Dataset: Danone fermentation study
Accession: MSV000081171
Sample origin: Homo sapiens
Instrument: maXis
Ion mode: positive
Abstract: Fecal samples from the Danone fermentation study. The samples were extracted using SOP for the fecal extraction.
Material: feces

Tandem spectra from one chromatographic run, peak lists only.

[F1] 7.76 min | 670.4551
175.133   3.6
215.147   7.5
226.952   9.0
244.167   7.0
311.305   3.9
326.817   3.7
353.081   3.8
365.139   3.3
506.163   3.8
514.656   3.6
627.741   3.6
661.084   3.6
662.405   4.6
664.415   4.3
666.938   4.7
667.454   3.4
667.515   6.0
667.986   3.5
668.031   3.5
668.543   3.5
668.649   4.4
670.460   100.0

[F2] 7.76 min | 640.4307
101.096   6.5
182.931   8.1
186.912   7.4
243.160   6.5
263.230   6.2
311.303   7.2
318.154   6.7
323.658   6.2
325.199   12.7
362.945   8.4
366.136   6.2
469.327   6.5
553.344   7.2
608.810   12.4
621.405   7.9
637.394   13.4
637.444   18.4
637.950   7.2
638.390   9.8
638.456   11.0
638.525   7.9
640.429   100.0

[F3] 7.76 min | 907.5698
159.100   50.0
193.079   52.0
200.859   62.0
226.936   70.0
292.194   52.0
305.144   60.0
317.901   68.0
357.255   68.0
362.925   76.0
365.133   100.0
438.970   64.0
445.321   60.0
459.207   52.0
489.330   82.0
517.823   54.0
663.748   56.0
683.996   54.0
769.773   56.0
895.406   56.0
904.464   56.0
904.576   56.0
905.546   56.0

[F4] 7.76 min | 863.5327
117.082   2.6
148.954   2.9
226.902   2.7
226.952   3.1
315.116   2.7
327.204   3.0
357.274   4.8
402.285   2.6
410.872   3.2
441.185   3.7
445.320   2.7
475.849   2.9
500.881   2.6
534.949   3.1
552.882   2.6
591.284   3.1
680.605   2.6
804.067   2.6
822.902   3.8
860.942   3.6
861.590   3.9
863.522   100.0

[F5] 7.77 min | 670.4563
99.078   1.6
117.088   2.2
172.119   1.3
175.132   2.0
186.131   3.0
215.153   2.1
264.178   1.5
302.688   1.4
325.202   2.0
331.221   2.5
389.292   1.7
621.136   1.6
641.386   1.6
659.471   2.5
659.947   2.0
660.476   1.7
662.935   1.5
667.396   2.6
667.465   2.2
667.524   1.8
668.489   4.6
670.457   100.0

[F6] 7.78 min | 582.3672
88.046   5.9
106.951   6.2
117.094   8.0
175.996   6.2
181.097   8.2
186.915   17.3
198.083   8.2
226.950   15.7
289.195   8.2
299.141   6.4
328.234   6.2
342.200   6.2
362.264   5.9
372.943   6.4
447.919   6.7
489.335   7.2
546.910   8.5
553.317   6.2
559.865   7.5
575.354   6.4
579.870   8.8
582.360   100.0

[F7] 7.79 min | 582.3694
87.044   9.0
132.986   4.8
184.887   5.6
200.978   4.6
203.119   4.4
239.146   5.8
252.867   6.0
266.152   5.0
297.179   5.8
315.178   4.4
335.166   5.2
375.198   6.0
471.328   5.2
486.659   4.6
535.276   6.0
546.244   5.2
559.350   10.2
559.871   11.2
579.891   8.8
580.374   6.9
580.407   11.9
582.368   100.0

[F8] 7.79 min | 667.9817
90.977   31.3
117.092   75.4
154.081   23.9
215.148   25.4
227.954   24.6
273.185   36.6
283.266   26.1
311.295   53.7
337.109   23.9
352.900   34.3
389.260   28.4
447.291   30.6
449.816   26.9
604.875   29.1
614.687   36.6
651.547   23.9
662.041   29.9
664.404   26.9
665.377   37.3
665.438   87.3
666.431   65.7
667.987   100.0

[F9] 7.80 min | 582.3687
81.032   3.1
117.093   2.4
123.040   2.4
157.123   2.2
168.072   2.6
203.135   5.7
226.943   3.1
229.140   3.0
252.858   2.2
267.160   3.1
288.180   2.5
455.163   2.4
508.160   3.0
524.858   3.2
536.296   2.2
559.343   3.7
559.381   2.2
569.373   2.4
575.855   2.2
579.896   12.9
580.404   7.0
582.369   100.0

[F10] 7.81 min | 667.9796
115.075   24.2
117.088   25.0
157.083   21.2
175.131   57.6
191.140   21.2
200.954   29.5
217.146   25.8
226.952   37.9
233.175   18.9
244.163   81.8
270.153   19.7
302.210   20.5
328.978   18.9
337.100   19.7
357.249   25.0
447.282   29.5
608.922   25.0
637.845   22.7
665.403   21.2
665.476   38.6
666.437   24.2
667.979   100.0

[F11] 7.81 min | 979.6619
175.145   8.0
226.954   9.9
228.988   8.0
243.945   9.9
268.962   10.2
368.100   9.1
490.892   8.2
507.792   11.1
524.794   9.7
537.883   7.7
591.267   8.5
738.935   9.1
744.844   8.2
750.427   8.2
908.569   11.1
908.852   8.0
939.712   7.7
975.552   19.6
975.630   18.8
975.720   8.2
977.682   8.5
979.650   100.0

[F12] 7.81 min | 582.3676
81.033   1.6
87.045   4.8
184.887   1.8
199.088   1.7
200.121   3.7
203.126   2.5
226.957   2.5
258.163   2.6
267.108   1.7
296.334   2.2
371.228   1.8
413.180   1.8
445.837   1.9
513.256   2.4
545.342   2.6
559.368   2.6
569.287   2.4
579.884   2.2
579.917   2.7
580.397   5.4
580.780   1.9
582.366   100.0

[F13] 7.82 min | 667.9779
78.071   20.0
117.091   64.3
175.130   21.1
215.144   41.6
226.946   24.9
233.171   48.1
273.181   27.6
311.291   21.6
311.311   17.3
313.197   27.0
313.225   21.6
331.225   16.2
340.238   17.8
398.209   18.4
451.227   16.8
496.797   20.0
586.989   15.7
599.386   15.7
657.971   17.8
665.433   35.1
666.464   20.5
667.975   100.0

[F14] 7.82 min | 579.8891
85.099   18.8
87.044   100.0
128.953   31.2
200.105   28.1
203.125   25.0
229.141   21.9
233.171   20.3
258.164   19.5
260.158   24.2
283.932   31.2
307.895   25.0
338.098   24.2
359.219   22.7
360.210   25.0
378.820   22.7
395.262   21.1
509.301   19.5
536.197   20.3
559.365   61.7
576.852   20.3
577.315   32.8
579.894   33.6

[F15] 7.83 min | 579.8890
81.069   44.8
99.080   41.8
128.953   52.2
145.090   71.6
159.093   47.8
184.888   47.8
207.176   44.8
258.166   58.2
316.157   53.7
359.204   80.6
371.241   53.7
442.868   53.7
527.349   49.2
545.249   47.8
559.356   58.2
561.150   71.6
561.847   50.7
573.768   41.8
576.822   47.8
577.393   100.0
577.452   50.7
579.888   64.2

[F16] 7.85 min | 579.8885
87.045   54.1
132.982   34.1
174.929   31.8
200.120   51.8
203.126   69.4
229.138   35.3
242.964   27.1
254.906   37.6
258.159   74.1
266.981   27.1
284.244   30.6
316.197   37.6
337.115   28.2
372.810   27.1
412.995   28.2
442.875   34.1
505.286   42.4
515.381   42.4
559.504   42.4
559.868   100.0
577.392   34.1
579.885   27.1

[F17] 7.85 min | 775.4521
140.069   32.0
144.006   44.8
162.049   47.4
184.070   32.0
184.954   34.6
226.949   100.0
240.966   33.3
271.127   33.3
271.201   39.7
281.184   67.9
290.135   33.3
357.244   51.3
446.299   47.4
498.709   41.0
500.881   42.3
627.024   39.7
651.188   33.3
698.115   51.3
707.287   33.3
726.163   46.2
772.510   39.7
773.547   57.7

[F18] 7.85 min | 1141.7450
98.921   4.9
155.089   4.9
162.996   4.5
194.130   8.5
226.952   6.4
255.151   4.9
256.957   4.5
297.012   5.7
324.927   5.5
362.912   5.7
474.249   5.1
610.466   6.2
617.728   4.9
664.642   6.6
746.513   6.1
946.893   4.7
996.817   6.4
1037.020   5.1
1037.682   7.0
1077.985   5.1
1095.735   4.7
1141.738   100.0

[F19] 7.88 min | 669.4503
83.085   11.1
99.078   9.6
186.127   17.8
226.878   10.4
233.176   15.6
244.159   15.6
291.216   10.4
320.271   15.2
331.229   10.7
394.987   10.7
400.215   10.0
445.751   11.1
447.307   13.7
563.372   10.0
581.374   13.7
604.366   10.0
622.428   11.5
634.501   16.3
666.433   47.8
666.771   11.9
667.449   10.0
669.449   100.0

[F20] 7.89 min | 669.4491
157.121   4.8
180.912   4.8
215.149   5.7
216.924   6.3
226.948   4.9
244.162   7.2
255.157   6.6
271.162   7.8
283.261   4.8
287.174   4.9
311.273   7.0
331.227   7.0
430.917   4.8
505.331   5.8
520.934   4.9
554.348   4.9
666.756   8.4
667.094   8.2
667.405   5.4
667.452   10.0
667.936   7.8
669.452   100.0

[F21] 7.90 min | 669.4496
117.094   6.0
158.965   7.3
215.141   5.3
243.170   9.0
302.717   12.1
330.725   8.5
331.219   5.6
337.109   7.1
340.666   5.4
363.194   10.2
365.131   8.0
387.233   5.8
431.912   5.6
433.268   5.4
598.974   5.4
634.936   6.8
659.303   6.0
666.217   6.5
667.468   12.1
667.534   9.2
667.877   7.1
669.452   100.0

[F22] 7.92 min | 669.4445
117.090   4.6
200.951   4.5
206.889   4.5
233.034   4.6
273.212   6.6
301.208   6.4
309.280   5.3
348.817   5.2
351.838   5.3
365.117   8.0
379.200   4.6
389.272   6.6
430.444   5.0
564.371   5.2
599.375   6.1
616.751   7.7
621.412   5.7
631.300   5.3
666.448   10.7
667.488   4.5
667.542   4.8
669.453   100.0

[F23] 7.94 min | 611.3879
87.043   22.4
128.952   5.0
198.076   5.6
200.122   10.6
200.952   4.8
224.878   4.8
255.163   8.0
285.160   5.7
336.927   5.9
337.104   7.2
410.923   5.0
415.298   5.6
422.343   5.0
429.896   7.8
569.338   4.8
575.345   5.9
588.382   7.6
608.373   4.8
608.727   7.6
608.868   8.1
609.406   9.3
611.392   100.0

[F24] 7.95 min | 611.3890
87.044   8.8
130.086   2.7
193.191   2.8
200.951   4.9
203.131   5.8
240.192   2.8
268.959   3.7
328.216   3.0
336.934   5.5
337.103   6.8
412.859   2.7
533.329   3.5
559.364   3.2
568.371   3.1
574.899   2.7
589.393   3.2
595.972   3.2
608.912   7.0
609.345   3.0
609.406   3.5
609.459   4.0
611.389   100.0

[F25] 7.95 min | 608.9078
117.090   98.4
128.959   53.9
158.969   47.6
166.129   53.9
193.929   46.1
200.950   100.0
226.952   71.4
229.139   77.8
240.910   41.3
287.184   41.3
317.901   61.9
337.233   61.9
366.941   44.4
472.895   42.9
496.278   69.8
568.392   58.7
577.384   44.4
600.909   50.8
605.415   74.6
605.866   42.9
606.388   52.4
606.959   66.7

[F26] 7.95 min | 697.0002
117.090   37.3
140.964   43.3
199.943   55.2
216.922   100.0
226.948   61.2
262.198   41.8
274.198   62.7
331.227   38.8
337.098   85.1
366.134   41.8
366.828   80.6
389.274   38.8
422.838   40.3
445.272   37.3
507.364   37.3
515.230   41.8
603.437   49.2
626.378   49.2
692.441   59.7
694.516   50.7
695.338   37.3
695.472   71.6

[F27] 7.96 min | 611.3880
87.042   6.0
145.083   2.5
200.125   4.1
200.949   4.4
203.128   4.9
215.157   2.5
216.921   3.3
225.112   2.7
226.954   2.4
283.269   3.7
336.932   3.4
341.190   5.4
404.907   2.5
511.322   2.5
577.300   2.4
588.403   3.1
588.882   4.3
604.900   2.4
608.919   4.1
609.280   2.4
609.415   7.0
611.388   100.0

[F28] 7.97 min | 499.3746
90.977   7.4
101.064   4.4
135.078   4.4
158.962   5.9
184.889   7.1
212.232   5.1
226.951   21.3
251.164   4.9
293.176   6.2
294.938   6.2
308.725   4.6
315.285   3.7
362.941   5.6
430.908   5.4
458.307   4.4
459.249   3.9
459.322   28.9
483.405   4.9
496.521   3.9
497.285   4.9
497.378   5.7
499.372   100.0

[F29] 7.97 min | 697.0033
117.090   32.0
135.103   33.6
140.068   29.6
186.123   25.6
215.152   90.4
226.953   100.0
244.165   63.2
273.141   36.0
273.189   27.2
291.216   35.2
306.300   28.0
337.100   60.8
360.231   28.0
371.244   24.0
432.956   27.2
445.391   24.8
457.297   30.4
461.928   26.4
538.143   29.6
693.460   29.6
695.017   35.2
695.483   40.8

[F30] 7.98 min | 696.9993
117.090   81.2
155.068   32.3
158.961   33.3
175.135   55.2
184.890   40.6
186.125   32.3
187.124   45.8
226.953   35.4
233.173   75.0
244.162   100.0
337.094   31.2
365.133   32.3
375.303   29.2
447.291   34.4
490.820   34.4
508.338   32.3
601.720   36.5
642.760   39.6
646.860   29.2
694.869   31.2
695.467   40.6

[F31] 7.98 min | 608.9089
87.043   86.7
101.100   28.0
132.988   27.3
200.122   36.4
200.947   57.3
259.163   23.8
261.171   44.1
312.319   23.1
336.839   27.3
336.929   37.8
404.916   60.2
475.281   31.5
540.021   25.2
574.408   38.5
575.839   28.0
588.383   25.9
588.883   32.2
605.347   28.7
605.417   30.8
606.378   24.5
606.445   36.4
608.917   100.0

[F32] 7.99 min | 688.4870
99.079   14.9
117.091   100.0
175.131   17.3
186.123   57.0
200.954   10.2
214.914   10.2
215.146   13.4
216.925   16.1
226.947   11.0
233.174   37.3
244.163   17.3
264.182   14.9
278.022   11.0
332.229   13.7
340.220   10.4
430.904   13.1
447.277   11.6
505.345   10.7
515.377   12.5
685.462   15.8
686.473   18.5
688.484   18.5

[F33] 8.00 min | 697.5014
99.078   52.5
117.091   72.1
151.072   52.5
186.121   73.7
215.146   52.5
226.951   82.0
233.183   100.0
234.929   57.4
272.299   70.5
331.217   57.4
337.105   95.1
360.749   54.1
387.234   73.7
416.423   65.6
505.335   60.6
516.802   77.1
563.457   52.5
621.419   85.3
663.434   55.7
671.539   73.7
688.966   98.4
693.120   54.1

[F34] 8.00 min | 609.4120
81.027   21.0
87.044   100.0
117.091   16.3
140.083   12.7
149.131   12.3
158.961   17.5
200.120   14.3
215.150   10.3
226.952   11.5
233.078   25.4
254.128   13.9
313.194   20.6
337.105   37.3
371.233   14.7
377.233   11.1
412.845   10.3
545.369   15.9
574.397   18.7
588.408   13.1
588.886   18.7
607.378   21.8
609.420   25.4

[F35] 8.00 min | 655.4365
87.048   25.0
91.053   13.0
118.073   16.7
169.025   29.7
184.890   44.3
215.143   14.6
226.948   30.2
313.265   14.6
337.103   100.0
338.058   16.7
338.114   55.8
339.069   19.3
339.112   43.2
395.281   13.5
400.262   17.2
497.364   14.1
560.346   17.2
575.749   16.1
652.454   22.4
653.420   31.8
653.458   42.7
653.925   32.8

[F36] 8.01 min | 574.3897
90.975   5.7
142.950   5.9
206.138   15.1
217.927   8.0
243.112   4.8
261.115   9.0
301.182   6.3
323.081   5.5
337.102   16.4
367.108   6.1
369.896   6.7
373.236   5.7
429.286   6.3
478.432   5.5
503.364   6.5
526.866   5.7
543.240   7.8
564.317   7.4
567.386   5.0
571.352   11.8
572.350   7.6
574.388   100.0

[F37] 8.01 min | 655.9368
88.050   10.2
200.118   11.4
238.819   14.2
246.153   13.8
247.126   9.4
251.132   11.8
281.153   10.2
337.113   33.1
338.108   61.8
339.117   16.9
345.236   11.8
346.790   11.8
440.380   9.4
499.188   16.1
506.346   9.8
652.198   10.2
652.944   12.6
653.201   10.6
653.492   10.2
653.964   13.0
654.240   15.8
655.935   100.0

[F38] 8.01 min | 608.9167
139.071   71.8
164.927   35.2
170.114   36.6
176.791   56.3
200.948   39.4
226.952   53.5
229.148   45.1
283.182   53.5
305.159   42.3
337.114   74.6
337.286   47.9
406.778   40.9
421.388   40.9
470.975   45.1
529.944   50.7
540.823   52.1
588.383   100.0
588.429   50.7
588.914   39.4
605.439   36.6
606.399   39.4
607.352   42.3

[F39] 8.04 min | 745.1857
101.093   10.4
132.988   8.6
200.953   18.7
226.953   10.7
302.204   9.5
351.227   8.9
409.271   9.2
421.957   8.6
439.289   10.4
447.295   10.4
461.363   10.7
540.903   8.6
605.312   8.6
619.394   16.0
657.487   10.1
679.454   9.5
698.939   8.9
737.795   11.0
742.520   11.0
743.376   8.6
743.512   12.9
745.187   100.0

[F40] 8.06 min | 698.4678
90.981   36.6
155.179   16.9
158.965   25.1
200.953   16.9
216.129   19.1
226.951   57.4
233.175   25.1
244.165   16.9
273.180   18.0
302.210   17.5
337.114   36.1
362.929   27.3
384.812   18.0
420.483   29.5
447.804   18.0
535.372   18.0
619.402   20.8
649.352   17.5
694.966   26.2
695.986   31.2
696.511   19.1
698.475   100.0

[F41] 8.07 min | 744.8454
137.107   7.1
197.104   7.1
200.951   9.2
226.947   19.3
233.170   8.5
244.159   11.1
248.299   6.8
254.153   11.5
267.169   8.0
305.873   7.5
329.211   7.5
366.130   7.8
505.864   8.0
563.417   6.8
579.991   8.9
640.986   8.0
691.466   8.7
698.464   7.3
724.499   6.8
725.790   7.1
742.005   8.9
744.851   100.0

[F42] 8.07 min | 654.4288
90.978   5.5
158.966   5.3
184.890   3.3
202.080   2.8
226.952   3.8
242.841   2.7
269.954   2.8
274.903   2.8
296.896   4.5
336.832   2.6
336.892   2.9
337.050   4.3
337.105   100.0
338.041   3.1
338.110   41.7
339.112   3.2
340.910   2.5
427.281   2.4
601.489   2.3
651.473   4.1
652.415   3.6
654.430   10.8

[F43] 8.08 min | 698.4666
101.057   8.9
117.088   9.3
118.093   5.2
158.964   7.1
175.132   7.3
186.911   5.9
215.150   6.2
226.949   24.8
331.237   5.3
337.100   18.4
447.303   6.2
455.098   5.3
497.341   8.4
519.324   5.9
563.386   6.4
626.895   5.9
650.806   6.2
679.464   5.7
681.217   5.9
688.487   11.9
695.456   5.5
698.469   100.0

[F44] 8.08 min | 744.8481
117.093   9.3
200.952   7.8
226.954   13.2
233.166   11.0
234.068   7.8
267.166   8.6
305.871   8.8
365.162   8.1
366.145   11.0
408.298   12.0
472.907   8.8
495.828   8.6
525.437   8.1
564.379   9.0
621.415   9.0
633.016   10.3
653.128   8.3
705.461   10.3
735.476   7.8
742.846   13.5
743.184   15.6
744.852   100.0

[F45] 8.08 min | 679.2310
108.085   5.8
117.089   12.9
137.105   5.4
147.081   6.7
158.964   7.5
204.104   7.1
216.928   7.7
245.072   4.6
245.231   4.8
265.143   4.6
309.225   5.2
335.186   6.7
337.106   85.2
338.100   10.4
362.933   6.3
365.136   100.0
366.143   18.5
530.500   5.0
612.428   6.0
648.354   6.9
662.023   8.7
677.429   19.8

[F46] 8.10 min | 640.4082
87.046   8.0
145.054   4.4
184.892   6.3
184.986   4.2
190.020   4.6
226.951   6.2
229.136   5.2
230.983   4.9
259.200   4.2
264.932   5.7
296.340   5.0
296.772   8.8
337.114   4.2
446.830   4.2
573.407   4.6
573.831   4.9
604.799   4.9
619.261   4.4
637.935   14.3
638.368   5.0
638.444   10.6
640.413   100.0

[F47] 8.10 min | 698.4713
90.981   8.5
115.068   4.2
117.089   10.1
130.120   5.4
158.960   10.1
215.144   5.3
226.952   14.7
286.806   4.6
302.184   5.1
351.251   4.3
368.261   4.3
383.276   4.5
389.134   7.4
621.420   10.2
628.361   4.5
631.175   4.3
661.588   5.4
690.686   5.4
694.522   6.7
695.434   4.5
695.990   12.6
698.467   100.0

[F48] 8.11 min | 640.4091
87.044   7.7
200.131   2.6
229.145   2.7
229.167   3.0
242.842   2.3
261.145   2.3
287.183   6.1
315.286   2.4
316.210   4.1
325.200   2.5
337.097   2.5
365.133   3.2
429.275   2.5
510.127   3.6
617.398   5.6
617.899   2.4
624.337   2.9
637.462   4.3
637.859   3.1
637.931   5.0
638.433   10.8
640.407   100.0

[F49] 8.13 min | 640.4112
81.032   2.3
87.043   6.1
203.124   1.5
229.139   2.9
279.159   1.5
283.266   1.5
284.278   1.6
325.202   4.4
365.129   2.1
457.285   2.4
565.276   1.6
603.463   1.8
617.420   2.2
617.457   1.8
617.788   1.8
618.404   1.8
637.400   3.9
637.765   2.6
637.934   4.6
638.444   3.2
638.603   1.7
640.411   100.0

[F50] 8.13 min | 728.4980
117.093   6.5
157.121   4.0
175.139   2.6
184.888   3.9
252.872   2.9
303.707   2.6
360.246   3.0
386.041   2.9
447.284   3.0
487.320   4.5
685.440   4.0
724.560   4.3
724.599   9.0
724.967   5.4
725.495   13.8
725.614   11.9
725.836   6.7
725.996   6.0
726.172   11.6
726.506   5.8
726.963   3.3
728.498   100.0

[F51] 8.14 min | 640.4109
81.031   2.1
87.045   7.4
90.972   1.1
200.123   2.8
203.126   1.6
226.960   1.8
229.142   6.2
325.197   2.6
338.104   1.1
377.264   1.7
545.573   1.2
617.417   4.2
625.726   1.1
631.374   1.3
637.386   1.4
637.547   1.2
637.935   7.8
638.373   1.5
638.434   6.2
638.585   1.5
638.880   1.2
640.410   100.0

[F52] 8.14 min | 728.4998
101.057   1.7
175.131   2.1
215.146   3.3
215.174   2.1
226.951   2.3
233.174   2.2
371.243   1.9
382.823   1.8
447.279   3.1
464.480   1.9
469.243   1.8
724.525   2.5
724.597   8.6
725.496   5.6
725.610   4.0
725.759   2.3
725.857   3.8
726.016   8.7
726.119   2.5
726.189   2.1
726.544   2.6
728.501   100.0

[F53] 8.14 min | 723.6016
99.087   7.6
115.081   5.7
117.092   12.1
137.130   4.5
175.134   7.3
186.090   4.5
186.118   4.6
227.950   4.5
244.175   4.6
435.941   5.7
447.316   4.8
504.316   4.6
518.856   4.9
544.139   6.1
592.903   5.9
685.455   4.6
717.530   5.9
719.482   4.6
720.477   8.6
720.654   5.1
721.480   11.1
723.609   100.0

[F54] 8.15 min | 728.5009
81.032   2.7
115.074   1.5
117.091   5.2
175.131   3.5
186.121   1.7
226.943   1.1
233.175   1.5
244.162   1.8
337.104   1.1
365.136   1.3
685.462   1.8
717.496   1.3
718.009   1.2
724.612   2.0
724.970   1.7
725.483   2.1
725.610   2.1
725.831   3.7
726.018   6.2
726.157   3.0
726.523   7.2
728.499   100.0

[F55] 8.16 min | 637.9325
87.044   100.0
99.079   17.3
226.953   41.1
229.143   26.2
233.176   15.3
254.830   18.3
283.267   28.2
309.274   20.8
311.302   14.4
325.202   39.1
337.099   28.2
355.247   14.9
362.919   19.3
363.932   25.2
430.910   45.6
450.895   15.8
532.217   14.4
617.401   28.2
626.879   14.9
635.147   17.3
635.425   31.7
637.940   72.8

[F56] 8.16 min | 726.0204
90.979   29.1
101.097   21.7
117.090   78.3
175.135   42.3
221.104   18.5
233.171   21.7
244.165   38.1
252.875   19.6
291.139   19.6
388.860   21.2
427.307   19.6
447.313   18.5
556.197   22.8
563.372   31.7
627.341   24.3
708.992   27.0
717.518   30.2
723.398   20.1
723.487   23.3
723.601   86.8
724.475   33.9
726.021   100.0

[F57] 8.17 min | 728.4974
115.078   1.1
117.091   5.3
175.107   1.3
175.132   2.0
186.123   2.5
215.146   2.7
244.167   1.2
273.193   0.9
302.711   0.9
337.101   1.0
563.370   1.0
698.954   0.9
724.612   1.4
724.966   2.7
725.460   1.3
725.525   1.1
725.833   3.5
725.937   0.8
726.017   2.5
726.169   2.4
726.516   7.0
728.499   100.0

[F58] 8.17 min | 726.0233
117.089   53.0
158.963   25.0
175.133   66.1
215.146   25.0
244.158   23.8
331.217   37.5
337.096   25.0
374.713   26.2
389.245   31.5
447.292   48.8
488.888   26.2
505.337   35.7
545.373   22.6
563.365   26.2
593.339   22.6
621.418   28.0
661.466   22.0
723.385   36.9
723.475   29.2
723.605   71.4
724.462   48.8
726.013   100.0

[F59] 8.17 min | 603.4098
81.031   3.0
87.045   2.6
90.976   3.2
115.078   3.4
177.121   2.7
261.174   3.2
264.179   4.1
274.827   3.5
293.696   3.5
313.272   2.6
331.198   3.6
349.916   2.7
365.137   4.6
478.301   2.7
490.788   6.3
569.345   2.9
582.393   3.0
599.895   2.8
600.559   2.8
601.434   5.5
601.546   5.2
603.411   100.0

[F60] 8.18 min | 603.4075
80.947   2.0
99.080   2.2
109.104   3.3
158.960   5.4
182.893   3.5
226.947   2.9
254.882   2.3
264.178   2.8
287.141   2.1
288.818   2.2
329.239   2.5
337.107   2.3
340.958   2.1
365.146   3.9
448.948   3.4
537.287   2.2
585.420   2.4
599.824   3.1
601.371   2.7
601.442   2.8
601.887   2.2
603.409   100.0

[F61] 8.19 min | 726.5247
81.032   69.0
117.089   70.0
175.131   65.0
186.123   35.0
226.946   89.0
233.174   59.0
252.874   35.0
273.192   89.0
302.197   68.0
338.107   36.0
352.907   40.0
447.310   74.0
505.327   47.0
563.375   97.0
621.323   70.0
622.384   36.0
718.027   37.0
723.448   47.0
723.576   62.0
724.456   43.0
724.974   78.0
726.514   100.0

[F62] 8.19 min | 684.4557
87.044   13.0
157.109   7.7
165.086   5.7
184.891   7.2
287.206   5.0
312.294   4.6
347.878   5.0
381.376   10.6
420.875   4.6
439.301   4.5
443.248   4.6
444.870   4.3
546.824   4.6
564.345   4.6
633.453   5.0
663.643   8.6
681.408   5.3
681.480   12.3
681.966   8.4
682.467   7.0
682.913   4.8
684.454   100.0

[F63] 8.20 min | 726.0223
117.092   81.2
158.963   31.2
175.131   50.5
213.107   26.6
215.141   28.6
218.918   21.4
226.949   25.5
233.171   39.6
244.175   25.5
291.222   35.4
320.862   53.7
503.900   25.5
505.336   32.3
505.381   25.0
563.372   21.9
679.459   26.6
705.379   22.4
718.007   21.9
720.596   27.1
723.600   21.9
724.473   100.0
726.019   61.5
